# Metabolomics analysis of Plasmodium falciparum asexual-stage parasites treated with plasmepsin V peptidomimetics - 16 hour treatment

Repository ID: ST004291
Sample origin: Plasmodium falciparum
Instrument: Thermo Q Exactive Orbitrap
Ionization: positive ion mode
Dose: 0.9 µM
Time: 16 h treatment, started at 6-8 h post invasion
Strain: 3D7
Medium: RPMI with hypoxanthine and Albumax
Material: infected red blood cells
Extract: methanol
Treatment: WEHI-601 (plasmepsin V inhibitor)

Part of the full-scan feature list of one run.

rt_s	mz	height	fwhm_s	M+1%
754	227.213	4.3e4	6	-
754	453.449	4.2e4	11	-
754	677.210	4.1e4	9	-
755	453.410	6.7e4	8	-
756	236.112	1.0e5	14	-
756	277.082	6.5e4	11	-
756	257.096	4.8e4	12	-
757	213.177	3.5e4	13	-
758	349.766	9.1e4	16	-
758	88.075	5.3e4	9	-
758	190.107	5.1e4	20	-
758	574.094	4.3e4	6	-
759	256.104	1.2e5	16	-
759	257.152	9.7e4	59	-
759	151.096	7.2e4	11	-
759	322.106	5.7e4	8	-
760	170.102	5.8e4	8	-
760	162.101	3.9e4	8	-
761	219.097	4.2e4	7	-
762	191.102	2.3e5	14	-
762	212.074	1.7e5	144	-
762	332.009	9.5e4	19	-
762	212.122	9.4e4	6	-
762	415.990	6.4e4	10	-
762	248.112	5.6e4	13	-
762	353.990	4.9e4	7	-
762	212.012	4.6e4	16	-
762	227.139	4.5e4	9	-
762	262.140	4.5e4	10	-
762	135.065	4.0e4	9	-
762	280.162	3.7e4	12	-
762	182.055	3.7e4	9	-
762	259.092	3.6e4	9	-
763	212.062	9.8e4	7	-
763	474.103	7.5e4	12	-
763	177.091	4.8e4	9	-
763	247.016	4.6e4	21	-
763	344.309	4.6e4	5	-
763	299.712	4.5e4	11	-
763	453.239	4.1e4	8	-
764	248.027	2.7e5	20	-
764	153.076	1.4e5	11	-
764	212.112	1.4e5	10	-
764	445.164	5.1e4	11	-
764	146.165	4.6e4	17	-
764	498.401	4.4e4	10	-
764	312.217	4.3e4	11	-
765	117.054	1.9e5	30	-
765	147.044	8.3e4	18	-
765	300.204	6.6e4	12	-
765	182.098	5.6e4	13	-
765	362.144	5.3e4	4	-
765	347.974	4.5e4	20	-
765	384.126	4.3e4	8	-
766	278.116	3.1e5	18	14
766	123.044	1.1e5	18	-
766	437.132	9.5e4	15	-
766	225.034	8.8e4	29	-
766	181.071	6.2e4	5	-
766	428.090	5.7e4	8	-
766	451.082	4.8e4	10	-
766	160.181	4.7e4	10	-
766	462.850	4.1e4	19	-
767	363.155	1.6e5	12	-
767	429.100	1.1e5	14	-
767	407.118	6.1e4	7	-
767	513.082	5.5e4	7	-
767	330.999	4.7e4	10	-
767	406.106	3.6e4	16	-
767	201.016	3.4e4	13	-
767	132.965	3.4e4	18	-
767	282.002	5.6e4	16	-
767	422.128	4.6e4	8	-
767	249.030	4.1e4	17	-
768	119.049	6.0e4	8	-
768	797.247	5.9e4	7	37
768	308.568	4.3e4	12	-
769	393.168	1.1e5	12	-
769	340.302	1.0e5	65	-
769	227.199	6.5e4	30	-
769	158.154	5.6e4	9	-
769	340.203	5.4e4	50	-
769	340.178	5.4e4	5	-
769	226.180	4.9e4	14	-
769	526.372	4.3e4	9	-
769	300.706	3.8e4	19	-
769	173.128	3.6e4	24	-
769	182.059	3.3e4	5	-
770	212.129	1.2e5	6	-
770	340.329	8.5e4	9	37
770	212.055	8.4e4	7	-
770	394.009	8.0e4	18	-
770	236.072	6.5e4	17	-
770	318.129	5.1e4	5	-
770	453.220	4.3e4	6	-
770	222.035	4.3e4	16	-
770	182.109	4.2e4	9	-
770	227.214	4.1e4	9	-
771	104.070	1.8e5	94	-
771	193.095	4.3e4	18	-
771	212.010	3.9e4	21	-
771	114.055	3.2e4	21	-
772	260.149	1.1e5	14	-
772	221.113	7.4e4	11	-
772	196.081	6.5e4	20	-
772	130.966	6.5e4	9	-
772	152.118	6.2e4	11	-
772	173.081	6.1e4	30	-
772	212.175	5.5e4	23	-
772	294.206	3.9e4	9	-
773	160.097	4.6e4	9	-
773	213.177	3.9e4	8	-
773	147.076	3.7e4	6	-
773	167.107	3.4e4	13	-
773	340.880	3.3e4	6	-
774	234.998	7.9e4	13	-
774	172.116	3.3e4	34	-
775	385.129	2.9e5	18	21
775	213.016	1.0e5	13	-
775	212.122	6.5e4	9	-
775	367.136	5.8e4	15	-
775	340.315	5.0e4	6	-
775	277.179	3.4e4	10	-
775	278.961	3.3e4	9	-
776	256.979	7.1e4	12	-
776	230.042	6.4e4	11	-
776	340.191	6.4e4	5	-
776	190.107	4.9e4	11	-
776	227.138	4.5e4	7	-
776	156.102	4.4e4	12	-
776	227.218	3.3e4	12	-
776	526.879	3.3e4	17	-
777	212.033	6.6e4	7	-
777	223.634	4.5e4	8	-
779	261.108	6.6e4	12	-
779	296.051	4.0e4	14	-
779	223.018	3.6e4	15	-
780	99.044	8.5e4	18	-
780	238.092	4.6e4	15	-
780	285.241	4.5e4	12	-
780	139.018	3.9e4	5	-
781	175.107	1.1e5	19	-
781	178.071	8.7e4	22	-
781	250.188	5.6e4	4	-
781	698.541	3.8e4	10	-
781	201.037	3.6e4	26	-
781	344.147	3.2e4	9	-
782	177.087	6.1e4	12	-
782	233.063	3.6e4	22	-
783	289.049	4.6e4	8	-
783	312.116	3.4e4	12	-
784	327.129	1.9e5	15	20
784	336.066	1.2e5	14	-
784	617.220	8.3e4	14	-
784	309.129	6.2e4	10	-
784	332.257	3.9e4	21	-
784	633.193	3.7e4	5	-
784	231.123	3.4e4	16	-
785	290.134	1.2e5	16	-
785	100.112	1.1e5	53	-
785	408.136	7.4e4	15	-
785	246.133	4.3e4	7	-
785	189.037	4.3e4	7	-
785	210.149	3.8e4	13	-
786	130.086	3.3e4	11	-
787	401.176	3.1e5	15	21
787	292.102	2.6e5	15	14
787	224.113	2.5e5	15	-
787	188.035	1.1e5	15	-
787	162.929	8.4e4	29	-
787	212.122	6.2e4	19	-
787	172.097	3.5e4	9	-
788	407.135	2.7e5	17	-
788	366.132	2.5e5	102	-
788	222.097	1.6e5	17	-
788	189.123	1.6e5	18	-
788	349.766	9.0e4	9	-
788	330.058	8.9e4	14	-
788	204.086	8.8e4	19	-
788	204.009	8.4e4	16	-
788	429.207	8.1e4	15	-
788	130.966	7.0e4	7	-
788	239.127	6.1e4	6	-
788	112.087	5.7e4	22	-
788	302.565	5.6e4	13	-
788	246.108	4.9e4	7	-
788	88.075	4.5e4	5	-
788	212.014	4.4e4	22	-
788	462.850	4.0e4	7	-
788	174.112	3.9e4	12	-
790	354.096	5.0e4	9	-
790	296.051	3.7e4	5	-
791	212.128	9.9e4	14	-
791	340.326	6.3e4	14	-
791	227.212	4.3e4	9	-
791	453.446	3.9e4	18	-
791	212.139	3.8e4	7	-
791	352.039	3.4e4	8	-
792	342.265	4.9e4	15	-
792	163.075	3.3e4	27	-
792	203.139	3.2e4	12	-
793	267.048	4.8e4	8	-
793	88.075	4.2e4	6	-
793	229.093	4.2e4	14	-
794	178.903	5.5e4	9	-
794	235.688	3.5e4	6	-
795	250.891	4.5e4	10	-
795	300.706	3.5e4	9	-
796	144.927	2.0e5	27	-
796	262.085	1.2e5	18	-
796	184.920	7.6e4	20	-
796	212.067	7.2e4	27	-
796	195.065	4.8e4	29	-
796	249.205	4.1e4	11	-
796	241.154	4.1e4	10	-
796	106.086	4.0e4	4	-
796	353.120	3.8e4	5	-
796	387.248	3.2e4	34	-
797	217.070	9.2e4	13	-
797	335.063	6.1e4	12	-
797	132.102	5.3e4	16	-
797	250.188	5.0e4	16	-
797	218.895	4.2e4	15	-
797	284.867	4.0e4	4	-
798	414.140	4.9e4	14	-
798	185.044	4.6e4	10	-
798	308.567	3.6e4	12	-
798	365.205	3.5e4	16	-
799	182.154	3.7e4	9	-
799	145.097	3.6e4	6	-
800	204.056	6.1e4	13	-
800	97.991	6.0e4	15	-
800	280.092	5.2e4	12	-
801	302.564	7.8e4	11	-
801	414.016	5.5e4	9	-
801	234.096	5.5e4	16	-
801	429.989	4.6e4	7	-
801	231.185	4.1e4	10	-
801	426.009	4.1e4	5	-
801	199.101	3.3e4	19	-
802	223.096	1.7e5	211	12
802	392.033	1.4e5	14	-
802	247.128	7.5e4	21	-
802	247.092	7.3e4	13	-
802	497.336	5.0e4	35	-
802	488.176	4.8e4	5	-
802	186.124	4.3e4	5	-
802	293.170	3.9e4	11	-
802	213.177	3.3e4	15	-
803	212.061	1.1e5	8	-
803	340.191	7.5e4	17	-
803	85.028	6.0e4	14	-
803	127.039	5.9e4	15	-
803	162.076	5.2e4	24	-
803	561.157	5.1e4	9	-
803	296.065	4.9e4	8	-
804	167.034	2.6e5	36	-
804	255.107	1.8e5	14	-
804	408.008	1.2e5	10	-
804	145.049	1.2e5	20	-
804	300.165	8.5e4	11	-
804	160.901	7.8e4	14	-
804	247.079	4.9e4	11	-
805	386.025	1.8e5	12	-
805	351.158	5.6e4	12	-
805	246.181	4.3e4	11	-
805	453.428	3.6e4	10	-
806	100.112	1.1e5	10	-
806	426.047	8.7e4	12	-
806	1033.157	7.2e4	5	-
806	220.105	6.8e4	14	-
806	709.080	5.3e4	6	-
806	306.049	4.0e4	8	-
807	279.158	1.7e5	216	-
807	252.048	1.2e5	26	-
807	209.069	9.1e4	23	-
807	88.075	7.3e4	28	-
807	150.026	6.8e4	38	-
807	170.057	4.2e4	12	-
807	239.105	4.0e4	15	-
808	212.112	1.7e5	26	-
808	342.073	1.6e5	14	-
808	461.271	1.2e5	10	-
808	239.139	8.6e4	27	-
808	329.005	4.9e4	14	-
809	136.062	2.5e5	15	-
809	350.075	1.5e5	12	-
809	212.174	6.0e4	11	-
809	95.060	5.5e4	9	-
809	322.023	5.0e4	11	-
810	716.065	7.6e4	12	86
810	697.087	7.4e4	11	-
810	263.052	6.3e4	13	-
810	360.043	5.7e4	7	-
810	878.604	5.4e4	4	-
811	708.078	2.2e5	16	-
811	97.029	1.1e5	19	-
811	343.552	8.6e4	12	-
811	525.060	7.9e4	6	-
811	564.050	6.9e4	13	-
811	321.093	6.6e4	12	-
811	242.123	6.6e4	13	-
811	365.084	6.6e4	14	-
811	327.008	6.3e4	34	-
811	154.134	6.2e4	8	-
811	580.017	5.6e4	9	-
811	526.373	4.9e4	12	-
811	385.131	4.9e4	12	-
812	694.083	2.6e5	10	-
812	705.074	1.7e5	12	52
812	360.223	1.1e5	11	-
812	236.080	1.0e5	10	-
812	334.066	9.5e4	11	-
812	686.597	9.5e4	11	-
812	1036.628	8.0e4	7	-
812	359.049	6.4e4	11	-
812	724.556	6.4e4	10	-
812	1011.178	6.3e4	12	-
812	676.108	5.3e4	7	-
812	1047.619	3.9e4	9	-
812	585.166	3.6e4	8	-
813	724.050	2.4e5	16	-
813	1025.637	1.4e5	8	77
813	244.092	1.1e5	13	-
813	1014.645	1.0e5	9	73
813	413.790	9.8e4	5	-
813	215.094	9.5e4	37	-
813	247.140	6.8e4	9	-
813	524.057	2.9e5	16	-
813	675.105	2.2e5	12	58
813	416.155	1.1e5	14	-
813	1017.652	1.1e5	4	58
813	212.061	1.0e5	6	-
813	544.072	7.3e4	9	-
813	383.217	6.9e4	17	-
813	205.118	6.6e4	10	-
813	1044.612	6.5e4	10	-
813	212.179	5.2e4	8	-
813	547.211	4.1e4	9	-
813	498.402	3.5e4	24	-
814	352.116	2.8e5	50	-
814	428.035	2.3e5	12	-
814	1006.662	1.3e5	7	66
814	694.584	1.3e5	11	51
814	187.108	7.3e4	7	-
814	1037.128	7.1e4	7	-
814	713.561	6.7e4	11	-
814	721.047	6.3e4	12	-
814	816.702	6.1e4	17	-
814	393.311	5.9e4	6	-
814	367.136	5.3e4	18	-
814	136.056	4.5e4	15	-
814	375.200	3.6e4	6	-
815	212.116	1.7e5	36	-
815	683.091	1.4e5	10	55
815	215.122	1.3e5	11	-
815	161.096	1.2e5	92	-
815	276.195	9.7e4	8	-
815	813.681	6.1e4	10	-
815	702.571	5.7e4	5	-
816	219.047	1.7e5	18	-
816	233.113	5.5e4	21	-
816	1045.116	4.3e4	9	-
817	732.040	8.3e4	8	-
817	462.349	8.1e4	5	41
817	725.054	7.6e4	13	-
817	285.241	6.3e4	9	-
818	543.071	2.6e5	14	-
818	740.027	1.1e5	11	-
818	373.233	8.8e4	25	-
818	148.039	7.5e4	8	-
818	243.024	5.8e4	11	-
818	252.074	5.5e4	11	-
818	212.172	3.5e4	9	-
819	472.376	9.0e4	10	-
819	452.359	8.0e4	9	-
819	257.003	4.8e4	12	-
820	166.050	2.9e5	45	-
820	179.055	2.9e5	20	-
820	171.149	1.3e5	92	-
820	302.565	1.0e5	4	-
820	251.164	9.2e4	7	-
820	151.096	8.4e4	5	-
820	193.143	5.6e4	16	-
820	196.133	5.3e4	13	-
820	241.129	3.2e4	13	-
821	235.021	2.5e5	19	-
821	349.117	1.7e5	51	-
821	284.079	1.7e5	23	-
821	212.059	1.4e5	8	-
821	309.129	1.4e5	11	-
821	343.306	1.2e5	38	-
821	340.302	1.1e5	11	-
821	100.112	9.9e4	13	-
821	212.122	8.0e4	12	-
821	183.057	6.9e4	5	-
821	682.516	5.9e4	9	-
821	183.065	5.6e4	6	-
821	340.314	5.2e4	12	-
821	243.118	5.2e4	5	-
